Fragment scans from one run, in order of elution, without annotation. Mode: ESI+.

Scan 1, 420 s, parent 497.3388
m/z 106.074 14.1 | 109.109 14.1 | 126.025 18.8 | 135.124 13.3 | 145.106 15.4 | 165.097 17.1 | 184.078 31.1 | 208.067 13.3 | 227.152 15.2 | 462.259 13.8 | 495.311 100.0

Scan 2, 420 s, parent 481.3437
m/z 95.091 13.1 | 109.106 12.0 | 145.104 10.5 | 149.102 14.9 | 149.136 10.8 | 165.096 100.0 | 187.040 19.7 | 189.133 9.9 | 203.111 10.5 | 205.124 10.3 | 217.127 9.6 | 219.144 9.8 | 224.094 57.8 | 292.159 16.9 | 317.246 27.7 | 318.252 17.6 | 425.347 11.7 | 479.307 10.0

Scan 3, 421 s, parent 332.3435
m/z 91.059 64.1 | 240.272 100.0 | 241.275 13.9

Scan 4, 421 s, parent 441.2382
m/z 95.091 16.7 | 109.105 18.0 | 121.108 13.1 | 123.120 18.4 | 133.105 13.1 | 135.120 12.4 | 144.085 18.4 | 147.123 21.1 | 149.101 100.0 | 149.138 18.6 | 150.105 12.4 | 161.137 12.5 | 165.094 64.0 | 175.118 13.3 | 175.155 13.4 | 189.132 55.5 | 191.112 15.4 | 203.146 13.9

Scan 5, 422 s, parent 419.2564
m/z 95.092 12.1 | 107.090 9.8 | 109.105 8.1 | 123.121 12.9 | 147.121 9.4 | 149.135 9.5 | 151.113 9.3 | 154.067 11.1 | 163.152 9.8 | 169.089 10.8 | 181.089 8.0 | 182.060 8.0 | 195.108 9.3 | 197.084 100.0 | 198.088 12.4 | 219.104 8.4 | 231.100 17.6 | 235.101 12.4

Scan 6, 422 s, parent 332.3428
m/z 91.059 62.7 | 92.063 4.3 | 240.272 100.0 | 241.276 16.0

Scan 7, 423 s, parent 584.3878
m/z 89.066 7.3 | 103.078 12.0 | 117.095 9.9 | 131.074 60.5 | 132.076 5.6 | 133.090 11.5 | 177.117 8.2 | 189.116 5.5 | 194.110 5.3 | 201.098 9.9 | 230.121 8.5 | 259.141 7.9 | 299.140 8.7 | 327.182 5.7 | 548.354 100.0 | 548.858 46.2 | 549.352 12.8 | 549.860 7.8

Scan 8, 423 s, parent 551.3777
m/z 103.080 18.2 | 104.112 12.4 | 107.090 5.6 | 115.964 8.0 | 117.095 9.8 | 131.075 100.0 | 132.076 8.5 | 151.078 14.1 | 175.136 5.7 | 184.075 21.1 | 189.120 6.6 | 195.127 7.6 | 385.223 7.4 | 548.336 9.0 | 548.385 37.8 | 548.822 9.8 | 549.333 10.3 | 549.383 13.7

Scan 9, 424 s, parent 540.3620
m/z 89.065 10.0 | 103.079 19.8 | 115.082 8.0 | 117.094 10.4 | 131.074 74.0 | 132.077 7.7 | 132.107 8.2 | 133.091 10.9 | 181.083 11.4 | 201.100 10.9 | 230.123 18.9 | 259.142 11.7 | 475.307 10.2 | 504.328 100.0 | 504.833 51.3 | 505.334 26.0 | 524.119 9.0 | 537.339 7.5

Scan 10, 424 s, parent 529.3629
m/z 103.079 15.7 | 117.096 10.9 | 131.074 100.0 | 133.089 6.9 | 189.126 7.1 | 289.166 5.2 | 327.179 8.1 | 385.217 6.9 | 403.233 6.5 | 453.248 8.0 | 461.279 5.3 | 471.247 5.0 | 526.329 7.2 | 526.808 6.9 | 527.290 9.9

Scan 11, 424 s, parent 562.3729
m/z 103.081 18.7 | 117.096 16.1 | 131.074 37.5 | 132.079 6.4 | 132.107 5.8 | 175.136 4.5 | 194.118 6.7 | 201.101 11.5 | 230.118 10.0 | 259.142 7.6 | 327.184 4.5 | 526.344 100.0 | 526.846 62.0 | 527.347 15.4 | 559.336 6.0

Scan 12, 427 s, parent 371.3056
m/z 81.074 50.3 | 95.091 53.7 | 107.091 56.6 | 109.106 48.6 | 119.086 46.3 | 121.105 100.0 | 131.089 57.7 | 133.104 57.7 | 135.084 45.1 | 135.119 74.3 | 145.109 56.0 | 147.119 78.3 | 161.136 46.3 | 175.150 70.9 | 201.166 51.4 | 215.182 74.9 | 225.175 44.0 | 243.218 48.0

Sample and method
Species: Mus musculus
MS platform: impact
Preparation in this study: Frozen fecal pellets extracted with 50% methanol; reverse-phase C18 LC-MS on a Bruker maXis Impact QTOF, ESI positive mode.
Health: healthy
Time: day 35 post-infection
Treatment: uninfected control
Infection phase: post
Extract: 50% methanol
Latitude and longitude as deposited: 32.84 N, 117.26 W
Material: feces
Method: LC-MS C18 positive ESI, maXis Impact
Repository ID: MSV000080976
